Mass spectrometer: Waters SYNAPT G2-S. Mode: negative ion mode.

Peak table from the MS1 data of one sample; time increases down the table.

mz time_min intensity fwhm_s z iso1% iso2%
578.868 13.26 3.3e2 25 - - -
528.850 13.26 3.0e2 20 - - -
560.799 13.26 2.9e2 28 - - -
664.828 13.26 2.8e2 20 - - -
282.906 13.26 2.8e2 43 - - -
574.775 13.26 2.3e2 80 - - -
458.867 13.32 1.1e3 28 - - -
526.854 13.32 9.9e2 20 - - -
474.840 13.32 9.7e2 20 - - -
846.724 13.32 9.5e2 28 - - -
724.869 13.32 9.4e2 12 - - -
730.813 13.32 9.0e2 17 - - -
442.893 13.32 8.8e2 12 - - -
626.788 13.32 8.4e2 56 - - -
832.796 13.32 7.7e2 28 - - -
822.760 13.32 7.5e2 17 - - -
764.760 13.32 7.4e2 12 - - -
128.960 13.32 7.4e2 20 - - -
418.882 13.32 7.0e2 20 - - -
680.801 13.32 7.0e2 20 - - -
696.772 13.32 6.9e2 24 - - -
748.787 13.32 6.6e2 17 - - -
816.765 13.32 6.4e2 12 - - -
790.811 13.32 6.1e2 17 - - -
612.813 13.32 5.5e2 40 - - -
596.839 13.32 4.9e2 28 - - -
324.890 13.32 3.8e2 65 - - -
796.754 13.32 3.3e2 28 - - -
392.876 13.32 3.3e2 60 - - -
476.836 13.32 3.0e2 33 - - -
197.963 13.32 2.9e2 28 - - -
258.916 13.40 9.0e2 13 - - -
274.885 13.40 5.9e2 17 - - -
114.989 13.40 3.8e2 56 - - -
136.863 13.46 8.4e2 21 - - -
141.936 13.46 7.8e2 12 - - -
316.872 13.46 6.9e2 12 - - -
102.933 13.46 6.7e2 32 - - -
180.900 13.46 6.7e2 16 - - -
305.861 13.46 6.5e2 23 - - -
148.920 13.46 5.4e2 16 - - -
143.952 13.46 5.0e2 12 - - -
129.936 13.46 4.5e2 16 - - -
149.994 13.53 1.0e3 28 - - -
118.928 13.53 1.0e3 20 - - -
125.873 13.53 9.4e2 13 - - -
219.845 13.53 9.0e2 13 - - -
184.877 13.53 6.5e2 20 - - -
238.077 13.53 6.3e2 13 - - -
336.856 13.53 5.3e2 20 - - -
173.871 13.59 8.8e2 23 - - -
240.910 13.59 8.4e2 20 - - -
261.850 13.59 8.0e2 23 - - -
185.884 13.59 7.2e2 36 - - -
215.867 13.59 3.8e2 20 - - -
375.842 13.59 3.7e2 36 - - -
187.881 13.59 2.0e2 40 - - -
134.061 13.59 1.6e2 51 - - -
263.865 13.67 1.0e3 28 - - -
217.861 13.67 7.0e2 16 - - -
229.874 13.67 6.0e2 36 - - -
166.911 13.67 5.3e2 69 - - -
443.830 13.67 4.8e2 33 - - -
416.844 13.67 4.5e2 40 - - -
339.826 13.67 3.5e2 20 - - -
437.813 13.67 2.4e2 28 - - -
385.861 13.67 1.2e2 25 - - -
294.830 13.73 9.7e2 41 - - -
278.852 13.73 9.4e2 36 - - -
291.882 13.73 9.2e2 43 - - -
117.936 13.73 8.1e2 35 - - -
237.907 13.73 7.0e2 52 - - -
323.854 13.73 6.7e2 48 - - -
233.931 13.73 5.5e2 28 - - -
550.796 13.73 5.3e2 39 - - -
359.870 13.73 5.2e2 48 - - -
618.783 13.73 4.9e2 23 - - -
149.928 13.73 3.4e2 28 - - -
478.771 13.73 2.8e2 60 - - -
410.811 13.73 2.7e2 15 - - -
163.941 13.79 1.1e3 36 - - -
492.802 13.79 1.1e3 39 1 31 -
143.935 13.79 1.0e3 36 - - -
350.857 13.79 9.7e2 25 - - -
135.902 13.79 9.1e2 23 - - -
482.809 13.79 8.9e2 25 - - -
395.779 13.79 8.0e2 20 - - -
537.767 13.79 7.1e2 15 - - -
225.897 13.79 6.4e2 40 - - -
206.972 13.79 6.3e2 44 - - -
418.843 13.79 6.0e2 33 - - -
392.780 13.79 5.6e2 35 - - -
354.835 13.79 5.3e2 28 - - -
191.935 13.79 5.2e2 25 - - -
582.771 13.79 4.6e2 36 - - -
342.824 13.79 4.3e2 23 - - -
495.739 13.79 4.1e2 15 - - -
407.813 13.79 3.7e2 33 - - -
190.874 13.79 3.6e2 20 - - -
498.782 13.79 3.5e2 28 - - -
